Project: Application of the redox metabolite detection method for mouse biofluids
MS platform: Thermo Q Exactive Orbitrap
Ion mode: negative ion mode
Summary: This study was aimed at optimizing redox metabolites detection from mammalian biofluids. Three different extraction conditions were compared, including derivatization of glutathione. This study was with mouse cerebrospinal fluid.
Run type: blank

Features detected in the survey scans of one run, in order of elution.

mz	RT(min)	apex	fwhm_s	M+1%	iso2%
252.127	1.52	2.8e4	3	-	-
377.149	1.54	1.3e5	7	-	-
331.272	1.54	7.8e4	12	35	-
288.023	1.54	4.2e4	7	-	-
409.220	1.54	3.9e4	7	-	-
414.197	1.54	2.9e4	4	-	-
330.176	1.55	3.9e5	7	-	-
325.161	1.55	2.7e5	7	24	-
279.237	1.55	1.8e5	7	26	-
339.206	1.55	1.7e5	7	23	-
135.032	1.55	1.7e5	16	-	-
261.117	1.55	1.5e5	7	-	-
293.180	1.55	1.3e5	80	-	-
261.135	1.55	1.2e5	4	-	-
367.194	1.55	8.4e4	7	-	-
297.158	1.55	7.9e4	7	-	-
227.096	1.55	7.2e4	7	-	-
254.107	1.55	6.2e4	7	-	-
329.191	1.55	5.1e4	4	-	-
309.178	1.55	4.9e4	16	-	-
390.163	1.55	4.8e4	7	-	-
236.144	1.55	4.6e4	7	-	-
348.186	1.55	4.1e4	4	-	-
349.170	1.55	3.8e4	4	-	-
356.178	1.55	3.7e4	7	-	-
245.107	1.55	3.6e4	7	-	-
97.042	1.55	3.6e4	7	-	-
351.165	1.55	3.6e4	6	-	-
240.090	1.55	3.4e4	3	-	-
358.171	1.55	3.2e4	6	-	-
251.151	1.55	3.0e4	4	-	-
266.143	1.55	2.8e4	4	-	-
235.111	1.55	2.8e4	6	-	-
311.172	1.56	2.5e5	4	22	-
328.161	1.56	2.5e5	7	25	-
314.164	1.56	7.0e4	4	-	-
342.139	1.56	6.7e4	4	-	-
342.177	1.56	6.1e4	7	-	-
266.155	1.56	3.9e4	9	-	-
476.265	1.56	3.7e4	4	-	-
318.161	1.56	3.6e4	7	-	-
277.111	1.56	3.3e4	4	-	-
307.170	1.57	3.7e5	4	-	-
89.026	1.57	3.0e5	10	-	-
134.897	1.57	2.9e5	16	-	-
381.208	1.57	1.3e5	24	-	-
386.187	1.57	1.3e5	4	-	-
275.133	1.57	1.0e5	7	-	-
300.124	1.57	9.4e4	4	-	-
300.149	1.57	7.8e4	4	-	-
184.064	1.57	7.4e4	79	-	-
267.236	1.57	7.0e4	4	-	-
327.177	1.57	6.1e4	7	-	-
394.971	1.57	5.9e4	7	-	-
321.111	1.57	5.7e4	4	-	-
311.119	1.57	5.4e4	7	-	-
310.134	1.57	5.1e4	7	-	-
252.139	1.57	5.0e4	7	-	-
265.166	1.57	4.8e4	4	-	-
390.210	1.57	4.7e4	7	-	-
145.089	1.57	3.9e4	6	-	-
218.133	1.57	3.9e4	12	-	-
212.096	1.57	3.7e4	6	-	-
339.176	1.57	3.6e4	4	-	-
269.026	1.57	3.6e4	4	-	-
311.299	1.57	3.4e4	3	-	-
291.127	1.57	3.4e4	4	-	-
93.003	1.57	3.3e4	10	-	-
351.149	1.57	2.9e4	4	-	-
268.123	1.59	3.8e4	7	-	-
311.182	1.59	3.4e4	7	-	-
345.071	1.59	2.9e4	7	-	-
101.063	1.60	2.6e5	10	-	-
282.257	1.60	2.1e5	7	-	-
475.264	1.60	1.9e5	7	-	-
316.146	1.60	1.7e5	7	-	-
250.149	1.60	1.7e5	7	-	-
276.129	1.60	1.3e5	7	-	-
221.132	1.60	9.6e4	57	-	-
272.887	1.60	8.8e4	6	-	-
448.220	1.60	7.9e4	7	-	-
244.123	1.60	7.8e4	7	-	-
240.141	1.60	6.5e4	7	-	-
250.041	1.60	6.1e4	7	-	-
131.037	1.60	4.9e4	15	-	-
166.017	1.60	4.9e4	6	-	-
244.138	1.60	4.9e4	7	-	-
207.117	1.60	4.6e4	24	-	-
138.946	1.60	4.5e4	27	-	-
88.989	1.60	4.0e4	22	-	-
294.139	1.60	3.5e4	7	-	-
159.105	1.60	3.5e4	28	-	-
471.258	1.60	3.3e4	10	-	-
437.239	1.60	3.2e4	4	-	-
381.380	1.60	3.1e4	10	-	-
166.063	1.62	3.7e5	7	-	-
115.042	1.62	2.4e5	10	-	-
269.253	1.62	1.5e5	7	21	-
94.985	1.62	1.2e5	4	-	-
331.179	1.62	8.2e4	24	-	-
254.225	1.62	7.6e4	7	-	-
120.058	1.62	5.1e4	82	-	-
221.186	1.62	4.2e4	18	-	-
284.155	1.62	4.1e4	7	-	-
239.151	1.64	2.5e5	6	-	-
255.245	1.64	8.8e4	7	-	-
239.137	1.64	3.6e5	15	24	-
238.125	1.64	2.2e5	9	-	-
125.099	1.64	4.9e4	43	-	-
125.074	1.64	3.8e4	6	-	-
100.042	1.64	3.7e4	6	-	-
197.158	1.64	3.7e4	15	-	-
107.052	1.64	3.7e4	10	-	-
167.110	1.64	3.6e4	7	-	-
116.073	1.64	3.3e4	9	-	-
172.064	1.64	3.1e4	7	-	-
152.074	1.67	3.5e5	10	11	-
241.220	1.67	3.4e5	16	-	-
101.062	1.67	2.9e5	6	-	-
170.084	1.67	2.8e5	13	-	-
100.987	1.67	2.0e5	16	-	-
386.186	1.67	1.6e5	16	17	-
114.936	1.67	1.4e5	34	-	-
261.135	1.67	1.3e5	18	-	-
241.148	1.67	8.3e4	19	-	-
251.168	1.67	6.7e4	16	-	-
84.010	1.67	6.7e4	200	-	-
284.153	1.67	5.3e4	16	-	-
133.016	1.67	4.5e4	13	-	-
205.053	1.67	4.2e4	13	-	-
283.122	1.67	4.1e4	4	-	-
259.120	1.67	3.8e4	6	-	-
323.117	1.67	3.6e4	3	-	-
271.122	1.67	3.5e4	6	-	-
311.299	1.67	3.4e4	4	-	-
299.102	1.67	3.4e4	6	-	-
86.026	1.67	3.4e4	6	-	-
266.143	1.67	3.2e4	4	-	-
372.070	1.67	2.9e4	3	-	-
294.183	1.67	2.8e4	6	-	-
340.207	1.69	4.0e4	16	-	-
140.074	1.69	3.3e5	16	-	-
171.069	1.69	2.6e5	13	-	-
269.251	1.69	1.6e5	16	-	-
263.151	1.69	1.4e5	25	-	-
284.271	1.69	9.8e4	16	-	-
297.156	1.69	9.6e4	18	-	-
254.106	1.69	8.1e4	16	-	-
394.970	1.69	7.8e4	4	-	-
224.095	1.69	7.0e4	16	-	-
250.039	1.69	6.9e4	16	-	-
326.163	1.69	6.7e4	16	-	-
297.247	1.69	6.5e4	7	-	-
198.080	1.69	5.4e4	40	-	-
383.187	1.69	4.7e4	18	-	-
221.121	1.69	4.3e4	6	-	-
139.078	1.69	4.2e4	6	-	-
356.175	1.69	3.9e4	18	-	-
163.115	1.69	3.7e4	6	-	-
293.154	1.69	3.7e4	18	-	-
349.170	1.69	3.7e4	10	-	-
269.215	1.69	3.6e4	6	-	-
126.058	1.69	3.6e4	6	-	-
222.080	1.69	3.3e4	15	-	-
244.988	1.69	3.3e4	7	-	-
154.017	1.69	3.1e4	7	-	-
414.197	1.69	3.0e4	7	-	-
272.022	1.69	2.9e4	4	-	-
329.191	1.72	6.2e4	16	-	-
459.332	1.72	5.5e4	16	39	-
277.111	1.72	5.3e4	16	-	-
335.059	1.72	4.1e4	4	-	-
235.124	1.72	3.9e4	16	-	-
325.159	1.74	2.7e5	16	-	-
237.146	1.74	2.1e5	3	-	-
237.151	1.74	2.1e5	3	-	-
250.156	1.74	1.0e5	24	-	-
397.218	1.74	8.6e4	6	-	-
311.164	1.74	5.1e4	16	-	-
461.165	1.74	4.7e4	10	-	-
316.157	1.74	3.4e4	4	-	-
140.073	1.77	3.3e5	10	-	-
168.052	1.77	3.2e5	10	-	-
239.133	1.77	2.7e5	13	-	-
185.114	1.77	1.7e5	79	-	-
186.079	1.77	1.0e5	79	-	-
179.991	1.77	8.4e4	79	-	-
409.218	1.77	7.5e4	13	-	-
476.264	1.77	6.9e4	16	-	-
390.208	1.77	6.8e4	16	-	-
355.102	1.77	6.2e4	42	-	-
275.095	1.77	6.1e4	16	-	-
268.122	1.77	5.1e4	10	-	-
432.223	1.77	4.6e4	13	-	-
150.004	1.77	4.6e4	25	-	-
294.138	1.77	3.8e4	9	-	-
426.173	1.77	3.5e4	16	-	-
306.186	1.77	3.3e4	10	-	-
276.135	1.77	2.8e4	4	-	-
315.898	1.77	2.8e4	9	-	-
